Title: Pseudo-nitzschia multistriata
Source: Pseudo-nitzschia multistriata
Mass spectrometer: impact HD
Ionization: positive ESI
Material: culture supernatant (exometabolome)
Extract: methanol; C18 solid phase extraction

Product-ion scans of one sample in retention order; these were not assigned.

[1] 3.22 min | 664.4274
BIG PEAKS (> 25 %) at m/z 89.016,133.029,133.051,161.066,175.082,177.084,205.096,219.115,321.191,545.330.

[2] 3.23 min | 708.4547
BIG PEAKS (> 25 %) at m/z 89.016,133.030,133.051,161.064,175.083,177.085,219.114,321.191,589.359,708.458.

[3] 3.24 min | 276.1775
BIG PEAKS (> 25 %) at m/z 136.041,164.040,220.110.
MID-SIZE PEAKS (5–25 %) at m/z 165.044,203.064,218.092,221.113,230.074,276.178.
SMALL PEAKS (≤ 5 %) at m/z 137.044.

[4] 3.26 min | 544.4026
BIG PEAKS (> 25 %) at m/z 87.000,89.015,133.029,133.050,161.065,175.083,177.083,219.112,231.155,275.183.

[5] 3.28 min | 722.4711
BIG PEAKS (> 25 %) at m/z 86.999,89.015,133.051,161.065,175.083,177.083,229.135,231.152,275.182.
MID-SIZE PEAKS (5–25 %) at m/z 722.465.

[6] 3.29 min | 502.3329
BIG PEAKS (> 25 %) at m/z 89.015,111.078,133.029,133.051,161.065,175.083,231.152,275.182.
MID-SIZE PEAKS (5–25 %) at m/z 147.046,219.114.

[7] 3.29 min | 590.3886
BIG PEAKS (> 25 %) at m/z 89.016,133.029,133.050,161.066,175.083,231.152,275.182,276.179,277.194,295.209.

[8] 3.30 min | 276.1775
BIG PEAKS (> 25 %) at m/z 161.065.
MID-SIZE PEAKS (5–25 %) at m/z 133.065,147.083,159.085,162.068,175.083,189.136,217.135,234.163,257.134.

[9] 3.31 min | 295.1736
BIG PEAKS (> 25 %) at m/z 105.029,119.048,133.065,135.081,147.083,161.065,163.081,175.083,193.096,209.092.

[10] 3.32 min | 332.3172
BIG PEAKS (> 25 %) at m/z 91.010,240.247,332.317.
MID-SIZE PEAKS (5–25 %) at m/z 92.014,105.029,241.250.
SMALL PEAKS (≤ 5 %) at m/z 98.943,109.063,143.054,295.211.

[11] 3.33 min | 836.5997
BIG PEAKS (> 25 %) at m/z 89.016,133.050,177.084.
MID-SIZE PEAKS (5–25 %) at m/z 134.054,175.067,221.115,283.156,327.187,371.217,836.600.

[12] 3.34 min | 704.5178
BIG PEAKS (> 25 %) at m/z 89.016,133.050,177.083.
MID-SIZE PEAKS (5–25 %) at m/z 87.000,134.054,175.067,221.115,239.126,283.158,327.188.

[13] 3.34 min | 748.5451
BIG PEAKS (> 25 %) at m/z 89.016,133.050,177.083.
MID-SIZE PEAKS (5–25 %) at m/z 86.999,131.035,134.054,221.118,239.127,327.186,748.545.

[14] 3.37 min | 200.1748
BIG PEAKS (> 25 %) at m/z 200.174.
MID-SIZE PEAKS (5–25 %) at m/z 88.031,93.026,102.050,119.048,126.057,129.031,133.031.

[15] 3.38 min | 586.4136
BIG PEAKS (> 25 %) at m/z 102.997,133.050,175.083,227.177,231.152,275.182,315.179.
MID-SIZE PEAKS (5–25 %) at m/z 86.999,131.035,147.034.

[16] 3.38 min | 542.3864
BIG PEAKS (> 25 %) at m/z 89.016,102.998,133.049,215.106,227.177.
MID-SIZE PEAKS (5–25 %) at m/z 87.000,131.036,146.958,147.032,175.083.

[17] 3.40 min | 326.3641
BIG PEAKS (> 25 %) at m/z 186.193,326.364.
MID-SIZE PEAKS (5–25 %) at m/z 91.011,98.942,104.993,209.092,218.094,324.181.
SMALL PEAKS (≤ 5 %) at m/z 203.080,251.026.

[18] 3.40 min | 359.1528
BIG PEAKS (> 25 %) at m/z 357.249.
MID-SIZE PEAKS (5–25 %) at m/z 104.993,105.030,119.048,245.075.
SMALL PEAKS (≤ 5 %) at m/z 91.010,95.045,109.061,217.077,240.246.

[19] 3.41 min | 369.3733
BIG PEAKS (> 25 %) at m/z 324.312.
MID-SIZE PEAKS (5–25 %) at m/z 325.316,369.372.
SMALL PEAKS (≤ 5 %) at m/z 86.051,95.044,123.044,137.062,191.057,311.282,326.326.

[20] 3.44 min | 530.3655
BIG PEAKS (> 25 %) at m/z 89.016,133.030,133.050,147.047,161.065,175.082,219.113,231.152,275.182,443.254.

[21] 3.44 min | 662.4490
BIG PEAKS (> 25 %) at m/z 89.016,133.050,177.083,191.079,231.153.
MID-SIZE PEAKS (5–25 %) at m/z 161.066,175.081,221.117,275.183,660.489.

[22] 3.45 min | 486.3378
BIG PEAKS (> 25 %) at m/z 89.016,133.030,133.050,147.047,161.065,175.084,205.096,219.115,231.151,399.231.

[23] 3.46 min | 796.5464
BIG PEAKS (> 25 %) at m/z 89.016,133.050,177.084,233.168,277.198,796.548.
MID-SIZE PEAKS (5–25 %) at m/z 147.047,165.061,278.202,779.521.

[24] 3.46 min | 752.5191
BIG PEAKS (> 25 %) at m/z 89.016,133.050,177.083,233.168,277.198,735.492,752.519.
MID-SIZE PEAKS (5–25 %) at m/z 147.047,165.060,278.202.

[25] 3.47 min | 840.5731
BIG PEAKS (> 25 %) at m/z 89.016,133.050,175.081,177.084,233.168,275.183,277.198,840.576.
MID-SIZE PEAKS (5–25 %) at m/z 131.035,231.153.

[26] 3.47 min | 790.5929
BIG PEAKS (> 25 %) at m/z 87.000,89.015,117.052,133.051,175.083,175.103,177.083,205.096,231.154,275.181.

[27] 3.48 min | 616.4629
BIG PEAKS (> 25 %) at m/z 89.015,121.027,133.050,165.061,177.083,233.168,277.199,603.411.
MID-SIZE PEAKS (5–25 %) at m/z 147.046,209.093.

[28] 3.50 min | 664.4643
BIG PEAKS (> 25 %) at m/z 89.015,121.026,133.050,147.047,165.060,177.084,233.168,277.198.
MID-SIZE PEAKS (5–25 %) at m/z 278.203,647.436.

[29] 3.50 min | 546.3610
BIG PEAKS (> 25 %) at m/z 86.999,102.998,121.027,131.035,133.050,135.045,165.060,233.168,277.199.
MID-SIZE PEAKS (5–25 %) at m/z 147.047.

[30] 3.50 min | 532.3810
BIG PEAKS (> 25 %) at m/z 89.016,121.027,133.050,147.047,165.061,233.168,277.198,403.224.
MID-SIZE PEAKS (5–25 %) at m/z 177.084,209.092.

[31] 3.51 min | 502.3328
BIG PEAKS (> 25 %) at m/z 102.998,121.027,135.045,165.061,179.077,233.168,277.199.
MID-SIZE PEAKS (5–25 %) at m/z 131.034,147.047,241.121.

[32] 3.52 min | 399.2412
BIG PEAKS (> 25 %) at m/z 98.943,101.055,121.027,142.977,199.047.
MID-SIZE PEAKS (5–25 %) at m/z 83.040,124.963,165.061,271.136,299.144.

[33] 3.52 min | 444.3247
BIG PEAKS (> 25 %) at m/z 89.015,121.027,133.052,147.046,165.060,233.168,277.198,315.166.
MID-SIZE PEAKS (5–25 %) at m/z 149.062,209.093.

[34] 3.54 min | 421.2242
BIG PEAKS (> 25 %) at m/z 146.949,221.033,321.130,421.226.
MID-SIZE PEAKS (5–25 %) at m/z 117.016,126.000,203.020,233.134,322.131,419.234.

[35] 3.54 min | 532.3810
BIG PEAKS (> 25 %) at m/z 133.052,147.048,165.061,175.081,233.166,277.197,529.332,530.337.
MID-SIZE PEAKS (5–25 %) at m/z 102.997,517.243.

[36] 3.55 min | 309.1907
BIG PEAKS (> 25 %) at m/z 105.029,107.045,133.066,147.083,148.991,163.082,175.083,193.095,203.080,209.092.

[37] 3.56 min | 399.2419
BIG PEAKS (> 25 %) at m/z 95.043,107.046,296.277,352.345,397.282.
MID-SIZE PEAKS (5–25 %) at m/z 109.060,123.079,135.047,195.115,396.450.

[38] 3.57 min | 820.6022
BIG PEAKS (> 25 %) at m/z 89.016,133.050,175.083,177.084,219.112,245.132,275.180,321.195,817.475,818.476.

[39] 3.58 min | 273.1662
BIG PEAKS (> 25 %) at m/z 225.105,226.112,240.130,255.155.
MID-SIZE PEAKS (5–25 %) at m/z 157.070,185.069,211.087,212.131,256.158,273.163.

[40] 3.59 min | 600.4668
BIG PEAKS (> 25 %) at m/z 89.016,133.050,177.084,415.244.
MID-SIZE PEAKS (5–25 %) at m/z 143.072,161.066,175.082,221.115,229.121,597.343.

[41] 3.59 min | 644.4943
BIG PEAKS (> 25 %) at m/z 89.015,117.016,133.051,143.073,161.064,175.083,177.084,641.361,641.409,642.370.

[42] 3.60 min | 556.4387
BIG PEAKS (> 25 %) at m/z 89.016,133.050,177.084.
MID-SIZE PEAKS (5–25 %) at m/z 117.017,117.052,134.053,146.959,221.115,371.216,553.317.

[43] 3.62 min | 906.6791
BIG PEAKS (> 25 %) at m/z 117.052,133.050,175.104,233.152,903.551,904.554.
MID-SIZE PEAKS (5–25 %) at m/z 115.036,177.082,291.201,906.675.

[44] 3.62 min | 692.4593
BIG PEAKS (> 25 %) at m/z 117.016,133.050,191.078,233.168,277.196,689.431,690.425.
MID-SIZE PEAKS (5–25 %) at m/z 89.015,161.050,233.095.

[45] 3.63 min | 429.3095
BIG PEAKS (> 25 %) at m/z 429.311.
MID-SIZE PEAKS (5–25 %) at m/z 324.313,327.065,427.297.
SMALL PEAKS (≤ 5 %) at m/z 95.043,109.062,133.064,139.040,325.315,328.067.

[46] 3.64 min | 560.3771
BIG PEAKS (> 25 %) at m/z 117.016,233.168,277.198.
MID-SIZE PEAKS (5–25 %) at m/z 121.028,147.047,161.050,165.061,234.173,278.201,560.379.

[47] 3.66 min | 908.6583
BIG PEAKS (> 25 %) at m/z 89.016,117.053,133.050,177.085,219.151,245.133,249.128,289.165,305.195,389.119.

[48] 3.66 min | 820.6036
BIG PEAKS (> 25 %) at m/z 89.015,133.050,177.083,820.605.
MID-SIZE PEAKS (5–25 %) at m/z 219.149,221.114,245.132,257.227,289.163,803.580.

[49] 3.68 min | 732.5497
BIG PEAKS (> 25 %) at m/z 89.016,133.050,177.083.
MID-SIZE PEAKS (5–25 %) at m/z 117.052,169.167,213.199,257.228,301.257,715.520,732.548.

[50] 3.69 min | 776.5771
BIG PEAKS (> 25 %) at m/z 89.015,133.050,193.061,219.150,245.132,249.128,289.162,305.197,321.192,773.474.

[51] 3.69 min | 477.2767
BIG PEAKS (> 25 %) at m/z 474.342,475.345,477.276.
MID-SIZE PEAKS (5–25 %) at m/z 102.998.
SMALL PEAKS (≤ 5 %) at m/z 99.002,121.063,133.067,155.000,175.081,177.088.

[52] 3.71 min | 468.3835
BIG PEAKS (> 25 %) at m/z 89.016,133.050,177.083.
MID-SIZE PEAKS (5–25 %) at m/z 85.056,134.054,169.165,195.096,257.228,283.157,451.358.

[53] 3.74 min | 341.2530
BIG PEAKS (> 25 %) at m/z 341.253.
SMALL PEAKS (≤ 5 %) at m/z 95.044,123.041,147.084.

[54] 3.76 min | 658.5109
BIG PEAKS (> 25 %) at m/z 89.016,133.050,177.083,459.274.
MID-SIZE PEAKS (5–25 %) at m/z 134.052,171.108,221.115,255.214,655.389,656.381.

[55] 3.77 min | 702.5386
BIG PEAKS (> 25 %) at m/z 89.015,133.050,177.083,699.435.
MID-SIZE PEAKS (5–25 %) at m/z 179.087,231.153,341.253,503.300,700.415,700.440.

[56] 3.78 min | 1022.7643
BIG PEAKS (> 25 %) at m/z 117.053,133.051,175.104,233.153.
MID-SIZE PEAKS (5–25 %) at m/z 89.016,115.037,177.082,291.201,1019.620,1022.763.

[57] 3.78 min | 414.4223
BIG PEAKS (> 25 %) at m/z 366.400,396.410,397.413.
MID-SIZE PEAKS (5–25 %) at m/z 95.043,355.272,367.402,378.398,379.404,411.467,412.385.

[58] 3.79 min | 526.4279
BIG PEAKS (> 25 %) at m/z 89.016,133.050,177.083,327.187.
MID-SIZE PEAKS (5–25 %) at m/z 134.054,239.126,283.159,328.191.
SMALL PEAKS (≤ 5 %) at m/z 90.019,178.086.

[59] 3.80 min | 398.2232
BIG PEAKS (> 25 %) at m/z 148.990,240.081,268.078,398.223.
MID-SIZE PEAKS (5–25 %) at m/z 239.073,241.083,252.043,266.062,267.070,269.083.

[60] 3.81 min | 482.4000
BIG PEAKS (> 25 %) at m/z 89.016,133.050,177.084,283.157.
MID-SIZE PEAKS (5–25 %) at m/z 85.057,134.054,145.067,239.129,284.163.
SMALL PEAKS (≤ 5 %) at m/z 151.063.

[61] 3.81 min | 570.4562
BIG PEAKS (> 25 %) at m/z 89.016,133.051,177.083.
MID-SIZE PEAKS (5–25 %) at m/z 71.037,134.055,183.183,271.245,371.218,372.222,553.430.

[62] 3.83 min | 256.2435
BIG PEAKS (> 25 %) at m/z 256.244.
MID-SIZE PEAKS (5–25 %) at m/z 88.032,102.050.
SMALL PEAKS (≤ 5 %) at m/z 74.013,116.068,130.087,144.104,158.123,172.137,200.174.

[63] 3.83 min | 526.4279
BIG PEAKS (> 25 %) at m/z 89.016,133.050,177.084,327.188.
MID-SIZE PEAKS (5–25 %) at m/z 71.038,109.061,134.053,221.120,283.160,523.596.

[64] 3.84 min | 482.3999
BIG PEAKS (> 25 %) at m/z 89.016,133.050,177.084.
MID-SIZE PEAKS (5–25 %) at m/z 85.056,134.053,195.101,239.127,283.158,284.162,479.330.

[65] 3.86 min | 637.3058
BIG PEAKS (> 25 %) at m/z 337.010,393.076,525.177,581.241,582.244,637.306.
MID-SIZE PEAKS (5–25 %) at m/z 147.083,394.079,469.111,526.180.

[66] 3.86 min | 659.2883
BIG PEAKS (> 25 %) at m/z 659.288.
MID-SIZE PEAKS (5–25 %) at m/z 269.229,583.248,639.313.
SMALL PEAKS (≤ 5 %) at m/z 270.232,526.180,527.183,582.245,584.250,657.415.

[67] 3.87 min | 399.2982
BIG PEAKS (> 25 %) at m/z 399.298.
MID-SIZE PEAKS (5–25 %) at m/z 109.063,173.066,397.282.
SMALL PEAKS (≤ 5 %) at m/z 85.019,111.006,126.000,151.115,200.210,352.345.

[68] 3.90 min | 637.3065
BIG PEAKS (> 25 %) at m/z 337.010,393.075,525.178,581.243,582.245,621.311,634.458,635.415.
MID-SIZE PEAKS (5–25 %) at m/z 341.199,637.308.

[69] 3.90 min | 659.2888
BIG PEAKS (> 25 %) at m/z 133.050,269.230,657.419,657.452,659.288.
MID-SIZE PEAKS (5–25 %) at m/z 89.016,175.084,227.176,231.152,656.454.

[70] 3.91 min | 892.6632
BIG PEAKS (> 25 %) at m/z 133.050,161.065,177.084,257.133,259.149,275.182,281.229,297.226,309.264,889.588.

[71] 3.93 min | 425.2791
BIG PEAKS (> 25 %) at m/z 126.000,425.280.
MID-SIZE PEAKS (5–25 %) at m/z 86.999,148.990,380.377,408.286.
SMALL PEAKS (≤ 5 %) at m/z 117.017,144.014,209.089,423.288.

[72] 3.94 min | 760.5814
BIG PEAKS (> 25 %) at m/z 89.015,133.050,219.150,231.150,249.129,259.151,281.232,319.211,757.488,758.493.

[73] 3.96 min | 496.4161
BIG PEAKS (> 25 %) at m/z 89.016,133.050,177.083,283.158.
MID-SIZE PEAKS (5–25 %) at m/z 71.037,85.056,134.053,197.200,239.127,479.389.

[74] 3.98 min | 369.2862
BIG PEAKS (> 25 %) at m/z 369.287.
SMALL PEAKS (≤ 5 %) at m/z 73.000,86.051,132.067,266.982,268.959,284.993,299.045,324.312.

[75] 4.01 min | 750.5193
BIG PEAKS (> 25 %) at m/z 89.016,133.051,175.083,205.133,231.151,275.183,335.207,355.200,425.284,750.515.

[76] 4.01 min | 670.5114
BIG PEAKS (> 25 %) at m/z 283.246.
MID-SIZE PEAKS (5–25 %) at m/z 284.249,667.422,668.422.
SMALL PEAKS (≤ 5 %) at m/z 89.015,133.050,177.082,281.229,297.225,463.262.

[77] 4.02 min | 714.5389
BIG PEAKS (> 25 %) at m/z 283.246,507.290,711.447,712.451.
MID-SIZE PEAKS (5–25 %) at m/z 133.051,177.085,284.250,297.225,403.236,508.293.

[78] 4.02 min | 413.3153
BIG PEAKS (> 25 %) at m/z 355.214,413.314.
MID-SIZE PEAKS (5–25 %) at m/z 135.082,233.131,356.218,411.296.
SMALL PEAKS (≤ 5 %) at m/z 107.044,114.924,123.042,209.054.

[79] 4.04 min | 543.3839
BIG PEAKS (> 25 %) at m/z 543.385.
SMALL PEAKS (≤ 5 %) at m/z 284.249,285.254,541.357,541.401.

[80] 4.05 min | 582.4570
BIG PEAKS (> 25 %) at m/z 269.229,283.245.
MID-SIZE PEAKS (5–25 %) at m/z 89.016,133.051,161.030,270.233,284.249,375.203,579.370,580.370.

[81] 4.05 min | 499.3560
BIG PEAKS (> 25 %) at m/z 499.356.
SMALL PEAKS (≤ 5 %) at m/z 105.029,109.062,133.049,133.066,137.060,227.022,283.247,496.366,497.345.

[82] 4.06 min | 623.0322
BIG PEAKS (> 25 %) at m/z 477.985,540.003,558.015,623.032.
MID-SIZE PEAKS (5–25 %) at m/z 133.050,393.961,413.967,415.962,455.981,475.987.

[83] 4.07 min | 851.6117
BIG PEAKS (> 25 %) at m/z 851.612.
MID-SIZE PEAKS (5–25 %) at m/z 849.579.
SMALL PEAKS (≤ 5 %) at m/z 109.062,133.051,173.123,175.083,177.085,275.182,847.564,848.564.

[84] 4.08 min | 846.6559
BIG PEAKS (> 25 %) at m/z 89.016,115.073,133.050,173.124,177.083,231.151,269.228,275.183,843.522,844.601.

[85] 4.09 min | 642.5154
BIG PEAKS (> 25 %) at m/z 89.017,133.051,177.086,283.243,297.265,639.320,639.416,639.448,640.384,640.456.

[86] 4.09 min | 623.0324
BIG PEAKS (> 25 %) at m/z 477.984,540.003,558.015,623.032.
MID-SIZE PEAKS (5–25 %) at m/z 393.961,413.967,415.962,455.982,475.987,620.420.

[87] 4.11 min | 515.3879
BIG PEAKS (> 25 %) at m/z 515.388.
MID-SIZE PEAKS (5–25 %) at m/z 512.359,513.369.
SMALL PEAKS (≤ 5 %) at m/z 89.015,109.061,123.078,133.050,149.027,149.101,177.084.

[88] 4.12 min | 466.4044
BIG PEAKS (> 25 %) at m/z 89.016,133.049,387.317,463.329,464.342.
MID-SIZE PEAKS (5–25 %) at m/z 95.044,173.104,255.210,297.263,369.310.

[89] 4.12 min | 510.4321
BIG PEAKS (> 25 %) at m/z 89.015,219.150,297.261,507.358,508.361.
MID-SIZE PEAKS (5–25 %) at m/z 121.026,121.061,157.091,177.025,507.289.

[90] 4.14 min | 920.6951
BIG PEAKS (> 25 %) at m/z 89.015,133.050,177.083,920.693.
MID-SIZE PEAKS (5–25 %) at m/z 117.054,131.034,175.069,221.115,309.262,325.260.

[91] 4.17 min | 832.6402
BIG PEAKS (> 25 %) at m/z 89.016,133.050,177.083,832.639.
MID-SIZE PEAKS (5–25 %) at m/z 117.054,221.115,241.196,269.229,309.264,357.327.

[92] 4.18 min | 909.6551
BIG PEAKS (> 25 %) at m/z 909.655.
MID-SIZE PEAKS (5–25 %) at m/z 907.639.
SMALL PEAKS (≤ 5 %) at m/z 115.073,117.052,133.050,173.124,174.127,247.149,906.585,906.652.

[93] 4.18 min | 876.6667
BIG PEAKS (> 25 %) at m/z 133.051,219.149,241.195,269.229,305.196,309.263,325.261.
MID-SIZE PEAKS (5–25 %) at m/z 177.087,310.265,874.639.

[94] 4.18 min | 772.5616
BIG PEAKS (> 25 %) at m/z 133.051,161.065,245.132,255.211,256.215,289.162.
MID-SIZE PEAKS (5–25 %) at m/z 177.085,184.045,527.314,769.492.

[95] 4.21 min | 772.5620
BIG PEAKS (> 25 %) at m/z 89.016,133.050,177.084,184.047,255.212,283.246,769.485,769.638,770.492,770.605.

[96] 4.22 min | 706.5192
BIG PEAKS (> 25 %) at m/z 703.504,704.504,706.513.
MID-SIZE PEAKS (5–25 %) at m/z 102.998,131.035,297.229,323.279,419.231,463.260.
SMALL PEAKS (≤ 5 %) at m/z 123.041.

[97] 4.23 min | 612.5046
BIG PEAKS (> 25 %) at m/z 89.015,133.050,177.084,284.994,355.058,359.017.
MID-SIZE PEAKS (5–25 %) at m/z 223.040,299.045,609.342,610.343.

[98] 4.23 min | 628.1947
BIG PEAKS (> 25 %) at m/z 223.041,225.019,283.245,284.992,299.046,355.058,356.059,359.017.
MID-SIZE PEAKS (5–25 %) at m/z 300.047,371.091.

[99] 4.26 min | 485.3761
BIG PEAKS (> 25 %) at m/z 485.376.
MID-SIZE PEAKS (5–25 %) at m/z 483.360.

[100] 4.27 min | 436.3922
BIG PEAKS (> 25 %) at m/z 85.056,89.015,133.051,283.245.
MID-SIZE PEAKS (5–25 %) at m/z 71.038,107.031,123.082,151.065,169.057,195.095.
